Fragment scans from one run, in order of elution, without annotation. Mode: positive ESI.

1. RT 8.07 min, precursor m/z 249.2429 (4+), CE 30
+++ (over 50%) | 140.1441
++ (10 to 50%) | 576.5451 / 464.4183 / 358.3440 / 302.2800
+ (up to 10%) | 490.4365 / 358.8465 / 302.7833 / 213.1117 / 141.1473

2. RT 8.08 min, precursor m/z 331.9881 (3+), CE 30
+++ (over 50%) | 140.1440
++ (10 to 50%) | 715.6721 / 603.5484 / 427.9160
+ (up to 10%) | 716.6904 / 428.4112 / 371.8511 / 169.0870 / 141.1472 / 98.9847

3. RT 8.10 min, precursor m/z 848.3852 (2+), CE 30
+++ (over 50%) | 1301.5880 / 1116.4962 / 944.4396 / 716.3384
++ (10 to 50%) | 1372.6404 / 829.4294 / 717.3413 / 296.1244 / 279.1000 / 262.0718

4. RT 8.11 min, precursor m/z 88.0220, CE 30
+++ (over 50%) | 70.0662
++ (10 to 50%) | 72.9988
+ (up to 10%) | 69.0706 / 56.0503

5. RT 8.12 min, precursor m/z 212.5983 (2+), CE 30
+++ (over 50%) | 150.5898
++ (10 to 50%) | 198.1236 / 151.0907 / 131.0495 / 107.0501 / 103.0549 / 101.0717 / 88.0762 / 70.0662
+ (up to 10%) | 149.0591

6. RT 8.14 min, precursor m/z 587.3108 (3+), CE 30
+++ (over 50%) | 1682.0815 / 1116.6427 / 1018.5757 / 1017.5590 / 889.4891 / 824.4484 / 647.3519 / 518.3021 / 509.2891 / 290.0995

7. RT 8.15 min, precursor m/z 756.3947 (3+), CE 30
+++ (over 50%) | 185.1292
++ (10 to 50%) | 335.1959 / 317.1794 / 284.1972 / 276.1346 / 248.1619 / 240.1344 / 239.1527 / 216.1329 / 157.1341

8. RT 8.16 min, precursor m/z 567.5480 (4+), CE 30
+++ (over 50%) | 276.1346 / 216.1355 / 185.1285 / 157.1337
++ (10 to 50%) | 1912.1326 / 1403.4463 / 803.4175 / 335.1901 / 282.1589 / 219.1503

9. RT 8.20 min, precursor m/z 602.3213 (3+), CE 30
+++ (over 50%) | 129.1028
++ (10 to 50%) | 520.2436 / 315.1686 / 277.1208 / 249.1251 / 240.1344 / 226.1539
+ (up to 10%) | 443.2603 / 376.1866 / 298.1407

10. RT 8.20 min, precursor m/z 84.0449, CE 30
+++ (over 50%) | 84.0454
++ (10 to 50%) | 56.0503
+ (up to 10%) | 71.9525 / 56.9655 / 55.0552

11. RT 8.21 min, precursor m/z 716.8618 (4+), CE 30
+++ (over 50%) | 316.1154 / 227.0664
++ (10 to 50%) | 1038.5624 / 387.1511 / 288.1178 / 258.1063 / 245.0764 / 217.0818 / 215.1025 / 201.0881

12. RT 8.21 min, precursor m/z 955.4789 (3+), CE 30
+++ (over 50%) | 387.1532 / 316.1155
++ (10 to 50%) | 1191.1310 / 1190.6273 / 1190.1108 / 317.1200 / 288.1179 / 245.0766 / 227.0666
+ (up to 10%) | 388.1528

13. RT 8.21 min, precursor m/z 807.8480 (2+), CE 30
+++ (over 50%) | 136.0764
++ (10 to 50%) | 510.7201 / 510.2129 / 482.2079 / 311.1223 / 292.1630 / 215.1025 / 159.0920 / 130.0650 / 129.1031

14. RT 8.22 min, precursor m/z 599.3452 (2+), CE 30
+++ (over 50%) | 129.1022
++ (10 to 50%) | 371.2339 / 339.2016 / 260.1953 / 243.1453 / 240.1342 / 239.1492 / 226.1174 / 209.0915 / 84.0813

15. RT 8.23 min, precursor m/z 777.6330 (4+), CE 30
+++ (over 50%) | 316.1155 / 227.0665
++ (10 to 50%) | 1246.6078 / 1246.1488 / 387.1505 / 288.1186 / 245.0764 / 244.0932 / 217.0818 / 215.1025

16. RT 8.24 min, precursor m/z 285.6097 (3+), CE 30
+++ (over 50%) | 140.1440
++ (10 to 50%) | 603.5523 / 464.4180 / 302.2798 / 165.0908 / 70.2373
+ (up to 10%) | 576.5447 / 465.4253 / 251.1286 / 141.1471

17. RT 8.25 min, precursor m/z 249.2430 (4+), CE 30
+++ (over 50%) | 140.1441
++ (10 to 50%) | 576.5468 / 464.4185 / 358.3424
+ (up to 10%) | 603.5662 / 577.5432 / 358.8440 / 302.7847 / 302.2797 / 141.1471

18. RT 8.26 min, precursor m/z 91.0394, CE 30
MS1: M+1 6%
+++ (over 50%) | 72.0817
++ (10 to 50%) | 77.0410 / 73.0467 / 59.0308
+ (up to 10%) | 65.0395 / 56.9537

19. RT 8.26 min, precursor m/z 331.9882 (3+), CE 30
+++ (over 50%) | 140.1440
++ (10 to 50%) | 715.6740 / 603.5497 / 427.9161 / 371.8508
+ (up to 10%) | 716.6910 / 604.5627 / 428.4122 / 141.1472 / 98.9845

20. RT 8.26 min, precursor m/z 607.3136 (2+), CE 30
+++ (over 50%) | 136.0759
++ (10 to 50%) | 885.4771 / 771.4250 / 560.9169 / 216.0994 / 166.0871 / 129.1024 / 120.0812 / 87.0559 / 84.0813

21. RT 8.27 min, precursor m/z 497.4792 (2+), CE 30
+++ (over 50%) | 140.1440
++ (10 to 50%) | 855.8156 / 854.8163 / 742.6923
+ (up to 10%) | 743.6854 / 715.6691 / 603.5468 / 497.4750 / 441.9180 / 441.4162

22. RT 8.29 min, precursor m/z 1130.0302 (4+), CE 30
+++ (over 50%) | 387.1530 / 316.1155
++ (10 to 50%) | 486.2178 / 388.1524 / 317.1185
+ (up to 10%) | 1764.8408 / 1290.9639 / 1029.4216 / 373.1327 / 355.1284

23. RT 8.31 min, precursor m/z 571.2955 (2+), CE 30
+++ (over 50%) | 743.3652 / 229.1182 / 201.1226
++ (10 to 50%) | 913.4726 / 842.4367 / 628.3359 / 442.2812 / 425.2495 / 300.1574 / 143.1174

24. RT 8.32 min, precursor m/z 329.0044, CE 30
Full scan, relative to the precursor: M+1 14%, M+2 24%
+++ (over 50%) | 98.9846
+ (up to 10%) | 176.9904 / 174.9928 / 147.1026 / 133.0866 / 109.0647 / 97.0654 / 89.0605 / 72.9025

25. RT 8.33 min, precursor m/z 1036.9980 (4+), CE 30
+++ (over 50%) | 387.1524 / 316.1151
++ (10 to 50%) | 486.2165 / 388.1516 / 317.1195 / 288.1177
+ (up to 10%) | 1209.5897 / 1153.2260 / 657.3038 / 640.2709

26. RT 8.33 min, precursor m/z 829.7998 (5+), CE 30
+++ (over 50%) | 387.1524 / 316.1153
++ (10 to 50%) | 1115.5504 / 1035.1730 / 388.1525 / 317.1147 / 288.1183
+ (up to 10%) | 1153.2262 / 1115.2279 / 1002.5063

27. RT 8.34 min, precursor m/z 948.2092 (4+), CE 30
+++ (over 50%) | 387.1532 / 316.1157
++ (10 to 50%) | 1372.5979 / 1274.5369 / 1273.5449 / 1102.5502 / 700.3335 / 317.1151 / 301.1513 / 288.1184

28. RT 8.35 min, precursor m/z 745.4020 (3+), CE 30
+++ (over 50%) | 778.3744 / 201.0881 / 200.1039
++ (10 to 50%) | 865.4250 / 852.9866 / 803.9361 / 803.4391 / 218.1139 / 211.1425 / 183.1501

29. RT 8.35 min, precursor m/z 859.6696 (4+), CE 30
+++ (over 50%) | 316.1154
++ (10 to 50%) | 1246.5610 / 1160.0959 / 1159.6106 / 1018.4333 / 984.4940 / 919.3772 / 387.1523 / 317.1200 / 288.1177

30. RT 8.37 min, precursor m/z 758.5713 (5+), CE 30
+++ (over 50%) | 387.1523 / 316.1152
++ (10 to 50%) | 1058.8555 / 1002.5091 / 1002.1595 / 943.4327 / 814.3784 / 317.1203 / 301.1497 / 288.1179

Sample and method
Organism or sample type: Homo sapiens
Mass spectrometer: Agilent 6545 QTOF
Preparation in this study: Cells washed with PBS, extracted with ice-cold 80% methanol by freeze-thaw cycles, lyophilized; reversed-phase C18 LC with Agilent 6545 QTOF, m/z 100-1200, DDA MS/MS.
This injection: material: breast cancer cells; genotype: control (empty vector); strain: MDA-MB-231; extract: 80% methanol; chromatography: Reversed phase; Agilent InfityLab Poroshell 120 SB-C18 (100 x 2.1mm, 2.7um)
Study: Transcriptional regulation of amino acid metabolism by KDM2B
